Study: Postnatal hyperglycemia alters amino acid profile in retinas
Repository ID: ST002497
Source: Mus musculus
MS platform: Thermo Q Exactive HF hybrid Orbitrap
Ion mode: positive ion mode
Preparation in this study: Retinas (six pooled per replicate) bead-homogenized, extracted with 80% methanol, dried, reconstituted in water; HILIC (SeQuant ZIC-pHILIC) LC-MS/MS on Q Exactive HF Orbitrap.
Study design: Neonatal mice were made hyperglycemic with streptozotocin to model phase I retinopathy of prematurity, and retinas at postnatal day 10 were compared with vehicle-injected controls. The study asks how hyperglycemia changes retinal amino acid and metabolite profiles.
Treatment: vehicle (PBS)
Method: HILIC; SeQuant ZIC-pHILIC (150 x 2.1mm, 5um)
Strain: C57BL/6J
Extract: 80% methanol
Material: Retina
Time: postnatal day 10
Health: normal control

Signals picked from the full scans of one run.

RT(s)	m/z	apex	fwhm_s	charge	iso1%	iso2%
804	948.7160	1.1e5	38	1	7	-
804	665.0397	6.0e4	14	1	25	-
804	777.6341	4.2e4	26	-	-	-
804	611.0267	3.4e4	15	-	-	-
804	502.9865	3.3e4	14	-	-	-
804	687.0218	2.9e4	17	-	-	-
805	589.0448	1.9e5	15	1	19	-
805	426.9913	6.1e4	14	-	-	-
805	190.1185	5.8e4	15	-	-	-
805	212.1514	5.6e4	28	-	-	-
807	359.0847	9.9e4	12	1	10	-
807	562.1552	8.5e4	15	1	21	-
807	97.0290	3.3e4	26	-	-	-
808	233.1494	1.8e5	12	1	10	-
808	176.0376	1.4e5	12	-	-	-
808	484.1167	1.1e5	21	1	15	9
808	219.1337	7.5e4	14	-	-	-
809	274.0141	1.2e5	12	-	-	-
809	383.1158	9.8e4	15	1	12	-
809	215.1575	4.1e4	11	-	-	-
811	245.0563	4.4e4	14	-	-	-
811	184.1174	4.4e4	21	-	-	-
811	199.1005	3.4e4	17	-	-	-
812	304.1613	1.8e5	14	1	11	-
812	366.0960	8.8e4	12	1	15	-
812	212.0401	5.6e4	10	-	-	-
812	930.1214	4.7e4	12	1	27	-
812	262.1395	4.1e4	15	-	-	-
812	88.0222	3.6e4	14	-	-	-
813	341.0954	3.6e4	12	-	-	-
815	617.8234	3.3e5	22	2	45	-
815	214.0907	2.7e5	133	-	-	-
815	363.9416	7.5e4	8	-	-	-
815	319.1132	7.1e4	14	-	-	-
815	572.7676	6.5e4	15	-	-	-
815	105.0427	5.7e4	91	-	-	-
815	823.9300	4.5e4	17	-	-	-
816	405.1614	3.5e5	11	1	16	-
816	618.0741	3.3e5	35	-	-	-
816	618.1995	2.2e5	36	-	-	-
816	705.9399	1.7e5	22	-	-	-
816	706.3696	1.3e5	31	-	-	-
816	462.0420	1.2e5	16	1	13	-
816	291.1193	1.1e5	11	1	10	-
816	505.0844	1.0e5	15	1	13	-
816	705.7967	5.8e4	24	-	-	-
816	572.5164	5.8e4	15	2	65	-
816	706.6559	4.8e4	16	-	-	-
816	522.0092	4.3e4	16	-	-	-
816	210.0971	4.0e4	70	-	-	-
816	575.1531	3.8e4	15	-	-	-
816	484.0241	3.5e4	18	-	-	-
816	135.0303	3.3e4	14	-	-	-
816	549.2875	3.1e4	32	3	126	-
817	706.2266	2.0e5	29	-	-	-
817	365.0624	1.5e5	16	-	-	-
817	749.1059	1.2e5	12	1	22	-
817	618.4502	9.1e4	20	-	-	-
817	538.0835	4.2e4	12	-	-	-
819	617.9489	3.5e5	33	-	-	-
819	442.0425	1.4e5	15	-	-	-
819	823.4284	4.1e4	24	3	123	-
820	334.1241	1.7e5	12	1	15	-
820	212.0385	6.3e4	59	-	-	-
820	587.6186	5.4e4	14	3	103	-
821	706.0833	1.8e5	36	-	-	-
821	364.1869	4.5e4	15	-	-	-
823	617.6982	1.0e5	33	-	-	-
823	364.1923	6.5e4	8	-	-	-
823	408.0289	5.8e4	16	-	-	-
823	212.1500	5.7e4	17	-	-	-
823	290.1455	4.6e4	14	-	-	-
823	417.1614	3.1e4	14	-	-	-
824	372.5446	2.3e5	15	2	24	-
824	744.0832	1.3e5	17	1	26	-
824	177.0506	5.8e4	13	-	-	-
824	506.0062	5.7e4	16	-	-	-
825	668.1560	8.3e4	13	1	26	-
825	624.0952	3.7e4	13	-	-	-
827	549.3989	5.2e4	14	-	-	-
829	225.0157	1.3e5	13	-	-	-
829	123.0555	9.5e4	34	-	-	-
830	343.0535	2.6e5	15	1	13	-
830	283.0186	2.4e5	18	1	6	-
830	337.1714	1.3e5	15	1	14	-
830	243.0262	1.0e5	16	-	-	-
830	102.0555	8.5e4	18	-	-	-
830	98.9847	7.2e4	20	-	-	-
830	127.0392	6.6e4	14	-	-	-
830	488.1641	5.5e4	14	-	-	-
830	618.5755	4.2e4	32	-	-	-
830	626.2157	3.7e4	9	-	-	-
830	88.0400	3.6e4	15	-	-	-
830	549.5109	3.5e4	29	-	-	-
830	690.1388	3.1e4	13	-	-	-
832	408.1611	2.6e5	14	1	18	-
832	287.0870	2.4e5	13	1	13	-
832	322.1242	1.1e5	10	1	18	-
832	306.0956	9.0e4	11	-	-	-
832	475.2036	8.3e4	14	1	22	-
832	609.1890	8.0e4	9	1	21	-
832	278.0999	6.5e4	13	-	-	-
832	375.1143	6.0e4	17	-	-	-
832	446.1170	5.4e4	11	-	-	-
832	447.0386	5.4e4	14	-	-	-
832	260.0763	5.3e4	15	-	-	-
832	352.1169	5.3e4	14	-	-	-
832	241.0816	5.2e4	11	-	-	-
832	320.1084	5.1e4	15	-	-	-
832	158.0446	4.3e4	11	-	-	-
832	587.1099	4.3e4	11	-	-	-
832	245.0765	3.5e4	11	-	-	-
832	300.0880	3.4e4	13	-	-	-
832	295.1495	3.3e4	24	-	-	-
832	603.1760	3.1e4	9	-	-	-
832	207.0051	3.1e4	14	-	-	-
833	349.0616	6.2e4	13	-	-	-
833	269.0765	4.1e4	13	-	-	-
833	260.0527	3.4e4	14	-	-	-
833	471.0851	3.0e4	12	-	-	-
834	309.1653	9.8e4	14	1	14	-
834	305.1927	9.4e4	10	-	-	-
834	706.5128	8.7e4	30	-	-	-
834	214.0708	3.4e4	14	-	-	-
834	284.0528	2.9e4	21	-	-	-
836	299.0849	3.1e5	14	-	-	-
836	263.0871	1.9e5	18	1	11	-
836	538.1680	1.3e5	18	1	22	-
836	187.0000	8.1e4	22	-	-	-
836	279.1587	3.5e4	149	-	-	-
836	488.1908	3.4e4	13	-	-	-
836	321.0665	2.9e4	12	-	-	-
837	449.0770	2.8e5	14	1	15	8
837	404.0253	2.2e5	15	1	10	-
837	334.0352	7.4e4	18	-	-	-
837	277.0212	7.2e4	15	-	-	-
837	453.0840	6.0e4	15	-	-	-
838	277.1873	6.6e4	7	-	-	-
838	212.0401	4.1e4	7	-	-	-
838	426.0073	3.5e4	19	-	-	-
842	243.0738	2.4e5	36	-	-	-
842	347.1670	6.1e4	16	-	-	-
844	104.1264	1.2e5	7	-	-	-
844	462.1941	4.0e4	12	-	-	-
844	105.1041	3.7e4	8	-	-	-
844	208.9820	3.7e4	29	-	-	-
845	291.0819	1.5e5	12	1	11	-
845	537.0991	8.4e4	17	2	45	-
846	104.0878	2.0e5	8	-	-	-
846	313.0638	1.3e5	11	1	11	-
846	164.9299	1.2e5	24	-	-	-
846	249.0713	9.7e4	12	-	-	-
846	262.9065	9.6e4	22	-	-	-
846	164.0081	7.4e4	28	-	-	-
846	114.1281	6.8e4	32	-	-	-
846	336.1397	6.4e4	12	1	14	-
846	265.0557	6.3e4	33	-	-	-
846	308.1082	5.6e4	20	-	-	-
846	746.0989	4.0e4	20	1	22	-
851	240.9246	6.2e4	31	-	-	-
851	192.0499	4.3e4	17	-	-	-
851	74.1086	3.7e4	32	-	-	-
852	290.0979	2.1e5	21	1	11	-
852	220.9251	7.9e4	24	-	-	-
852	205.1181	5.6e4	15	-	-	-
855	621.5703	2.6e5	24	-	-	-
855	75.1005	8.7e4	37	-	-	-
855	319.1608	7.3e4	17	-	-	-
855	300.8913	5.6e4	21	-	-	-
855	183.9745	4.5e4	32	-	-	-
855	74.0856	3.7e4	25	-	-	-
855	233.9146	3.6e4	33	-	-	-
855	340.0804	3.0e4	13	-	-	-
855	235.9127	3.0e4	33	-	-	-
856	710.3644	2.3e5	18	-	-	-
856	709.6489	2.0e5	26	1	41	-
856	621.6953	1.8e5	24	-	-	-
856	198.9431	6.6e4	28	-	-	-
856	330.0727	5.4e4	31	-	-	-
856	993.9083	4.0e4	10	-	-	-
858	104.1453	1.3e5	10	-	-	-
858	377.0006	1.1e5	12	-	-	-
858	104.0500	8.5e4	7	-	-	-
858	104.0303	6.4e4	10	-	-	-
858	218.9840	4.0e4	41	-	-	-
859	128.9535	1.2e5	26	-	-	-
859	142.9384	1.1e5	15	-	-	-
859	372.0449	7.1e4	12	-	-	-
859	104.1657	6.6e4	8	-	-	-
859	262.8971	5.6e4	13	-	-	-
859	260.0195	5.6e4	11	-	-	-
859	120.9662	4.0e4	7	-	-	-
860	355.0186	2.8e5	12	-	-	-
860	104.0489	1.5e5	5	-	-	-
860	705.9403	6.8e4	12	-	-	-
860	164.9203	5.8e4	13	-	-	-
860	592.8092	4.7e4	16	-	-	-
860	592.9344	4.2e4	39	-	-	-
862	621.1943	2.8e5	28	-	-	-
862	621.0684	1.4e5	17	-	-	-
862	107.1149	4.3e4	4	-	-	-
863	621.8212	1.3e5	11	-	-	-
863	593.0596	7.0e4	8	-	-	-
863	377.1780	3.1e4	15	-	-	-
865	157.0799	9.7e4	16	-	-	-
865	484.2767	9.0e4	18	-	-	-
865	103.8150	8.4e4	8	-	-	-
865	104.4017	7.5e4	19	-	-	-
865	194.1174	3.7e4	27	-	-	-
866	234.0768	2.3e5	74	-	-	-
866	615.1673	2.0e5	18	-	-	-
866	993.5109	1.1e5	5	-	-	-
866	844.5854	7.9e4	16	-	-	-
866	617.6978	5.4e4	22	-	-	-
866	734.1122	4.1e4	19	-	-	-
866	213.0939	3.2e4	14	-	-	-
866	308.5873	3.1e4	15	-	-	-
866	190.9713	3.0e4	9	-	-	-
868	104.1647	3.5e5	11	-	-	-
868	828.4254	2.2e5	15	-	-	-
868	657.1242	9.2e4	18	-	-	-
868	593.1847	7.2e4	11	-	-	-
868	86.0971	6.2e4	23	-	-	-
868	168.9894	5.7e4	12	-	-	-
868	679.0688	4.5e4	16	-	-	-
868	994.1078	4.2e4	20	-	-	-
868	186.9346	3.5e4	23	-	-	-
868	226.1914	3.3e4	23	-	-	-
868	353.4269	3.3e4	18	-	-	-
868	349.1717	3.2e4	13	-	-	-
870	828.0911	3.1e5	12	-	-	-
870	827.9240	1.5e5	30	3	140	-
870	827.7566	1.3e5	24	1	66	-
870	248.0763	1.2e5	15	-	-	-
870	590.0900	1.2e5	13	-	-	-
870	993.3070	8.9e4	19	-	-	-
870	710.6511	8.7e4	13	-	-	-
870	104.2357	6.9e4	15	-	-	-
870	148.0967	6.4e4	19	-	-	-
870	103.9786	5.8e4	24	-	-	-
870	619.4452	4.5e4	11	-	-	-
870	104.1796	4.3e4	26	-	-	-
870	675.0735	4.3e4	13	-	-	-
870	104.0620	3.8e4	19	-	-	-
872	621.4447	3.4e5	30	-	-	-
872	88.0763	1.9e5	31	-	-	-
872	103.8139	1.0e5	13	-	-	-
872	993.7078	7.1e4	24	-	-	-
872	723.9300	6.2e4	14	-	-	-
872	612.8857	4.9e4	15	-	-	-
872	904.7681	4.7e4	18	-	-	-
872	212.0399	4.5e4	34	-	-	-
872	270.0582	4.4e4	16	-	-	-
872	133.8410	3.2e4	26	-	-	-
873	290.1456	3.7e5	13	1	19	-
873	222.8005	8.5e4	13	-	-	-
873	484.1170	8.0e4	16	-	-	-
873	104.3996	7.0e4	17	-	-	-
873	103.8161	7.0e4	20	-	-	-
873	637.1371	6.4e4	16	-	-	-
873	212.0384	5.4e4	35	-	-	-
873	613.4294	3.6e4	13	-	-	-
873	622.0725	3.2e4	19	-	-	-
874	249.0714	1.8e5	14	-	-	-
874	710.5079	1.6e5	32	-	-	-
874	245.0766	9.3e4	11	-	-	-
874	214.0990	5.4e4	23	-	-	-
874	275.5670	5.1e4	20	-	-	-
874	76.0764	4.7e4	31	-	-	-
874	723.7889	4.7e4	18	-	-	-
874	628.3140	4.6e4	23	-	-	-
874	613.4374	4.5e4	7	-	-	-
874	212.1516	4.4e4	21	-	-	-
874	271.0534	4.0e4	14	-	-	-
874	226.1923	4.0e4	7	-	-	-
874	298.5698	3.9e4	11	-	-	-
874	279.2483	3.9e4	24	-	-	-
874	823.4312	3.8e4	9	-	-	-
874	307.1794	3.7e4	13	-	-	-
874	81.0454	3.3e4	182	-	-	-
874	285.0689	3.0e4	20	-	-	-
876	304.1613	3.1e5	14	1	14	-
876	657.1493	7.3e4	14	1	45	-
876	127.1060	5.7e4	31	-	-	-
876	161.1283	5.4e4	14	-	-	-
876	461.6160	3.5e4	23	-	-	-
877	276.1551	2.2e5	11	1	20	-
877	711.1267	2.0e5	23	1	33	18
877	733.1087	1.2e5	22	-	-	-
877	724.0745	7.7e4	14	-	-	-
877	755.0915	5.3e4	14	-	-	-
877	278.5721	5.0e4	18	-	-	-
877	844.4176	4.4e4	20	-	-	-
877	724.3623	3.3e4	11	-	-	-
878	502.0026	1.0e5	18	-	-	-
878	993.9076	6.9e4	5	-	-	-
878	462.1942	6.9e4	9	-	-	-
878	484.9760	3.5e4	17	-	-	-
878	218.9840	3.2e4	8	-	-	-
880	222.7970	4.5e4	13	-	-	-
880	233.9145	3.9e4	27	-	-	-
880	506.9581	3.6e4	9	-	-	-
881	109.0763	1.6e5	29	-	-	-
881	243.1434	8.9e4	4	-	-	-
881	257.1527	8.4e4	58	-	-	-
881	388.1093	7.0e4	12	2	44	-
881	556.1382	6.4e4	8	-	-	-
882	284.1966	5.0e4	61	-	-	-
882	487.9956	3.1e4	18	-	-	-
882	137.0459	3.1e4	168	-	-	-
882	97.0766	3.0e4	37	-	-	-
884	466.0136	2.0e5	23	-	-	-
884	125.0824	3.0e4	279	-	-	-
885	104.0492	7.3e4	13	-	-	-
886	563.9808	3.7e4	16	-	-	-
888	360.0122	4.0e4	17	-	-	-
888	585.9630	3.4e4	21	-	-	-
888	355.0566	2.9e4	20	-	-	-
889	152.0565	6.4e4	17	-	-	-
889	559.0259	4.5e4	15	-	-	-
890	338.0302	1.8e5	16	1	12	-
890	248.0214	1.1e5	12	-	-	-
890	260.0010	3.4e4	27	-	-	-
891	133.0278	1.7e5	12	-	-	-
891	137.9831	1.4e5	13	-	-	-
891	252.9768	1.4e5	15	-	-	-
891	367.9708	4.5e4	11	-	-	-
891	372.9263	2.9e4	15	-	-	-
893	257.9321	9.9e4	20	-	-	-
895	382.8370	3.4e4	19	-	-	-
897	104.1267	2.0e5	13	-	-	-
897	262.8876	1.8e5	21	-	-	-
897	104.0890	1.3e5	5	-	-	-
897	104.0886	6.1e4	16	-	-	-
897	89.0716	3.5e4	30	-	-	-
898	183.9649	1.1e5	26	-	-	-
898	264.0711	5.6e4	18	-	-	-
898	318.8926	2.9e4	19	-	-	-
900	265.1115	1.8e5	43	-	-	-
900	164.9205	1.1e5	22	-	-	-
901	322.9925	3.2e4	33	-	-	-
902	341.0031	9.2e4	37	-	-	-
902	104.1271	6.7e4	11	-	-	-
902	262.8972	5.0e4	112	-	-	-
904	286.0530	3.1e4	12	-	-	-
906	210.0607	1.3e5	19	1	7	-
906	206.1518	9.7e4	23	2	25	-
906	362.9850	7.5e4	66	-	-	-
906	230.9900	5.2e4	25	-	-	-
906	483.9921	3.6e4	26	-	-	-
908	165.0880	1.8e5	87	-	-	-
908	236.9980	1.8e5	39	1	9	-
908	628.0668	4.1e4	14	-	-	-
908	258.9800	3.2e4	61	-	-	-
909	606.0850	1.4e5	14	1	17	-
912	188.1155	2.8e5	15	2	13	-
913	260.1967	2.5e5	18	1	13	-
913	406.1456	1.1e5	22	1	18	-
913	375.2236	8.8e4	14	1	17	-
920	486.0635	1.8e5	12	1	14	-
920	134.1177	1.7e5	21	1	6	-
920	508.0455	5.8e4	14	1	16	-
921	328.0749	4.6e4	14	-	-	-
923	306.0930	3.3e4	14	-	-	-
924	371.6043	2.4e5	14	2	26	-
924	742.2026	8.0e4	15	1	24	-
926	330.0728	5.7e4	72	-	-	-
929	105.0428	7.5e4	115	-	-	-
930	212.1507	3.0e4	42	-	-	-
937	424.1021	9.4e4	15	1	16	-
937	387.1397	8.1e4	31	1	18	-
937	446.0843	3.8e4	11	-	-	-
938	157.0801	5.9e4	88	-	-	-
938	399.1446	3.6e4	84	-	-	-
938	364.2027	3.3e4	20	2	39	-
940	262.9067	7.3e4	90	-	-	-
945	328.0572	1.0e5	14	1	12	-
946	306.0753	2.2e5	14	1	10	4
946	358.0298	5.3e4	22	-	-	-
946	240.9247	3.4e4	107	-	-	-
951	301.1522	7.3e4	18	-	-	-
955	221.1495	3.3e4	21	-	-	-
956	177.0870	6.0e4	24	-	-	-
956	175.1018	3.9e4	10	-	-	-
958	545.9803	3.9e4	36	-	-	-
959	250.0379	1.5e5	19	1	9	-
959	272.0197	3.6e4	21	-	-	-
960	130.0864	7.1e4	24	-	-	-
960	84.0815	4.2e4	21	-	-	-
963	405.0095	3.6e4	15	-	-	-
965	598.0687	1.8e5	14	1	16	5
965	523.9984	1.1e5	39	1	12	-
965	603.0241	9.3e4	15	1	14	-
965	625.0061	4.9e4	15	1	14	-
965	422.0360	3.6e4	17	-	-	-
965	218.9841	3.1e4	115	-	-	-
966	203.0969	4.9e4	7	-	-	-
966	164.1282	4.7e4	24	-	-	-
966	175.1851	3.7e4	8	-	-	-
967	147.1128	3.7e4	28	-	-	-
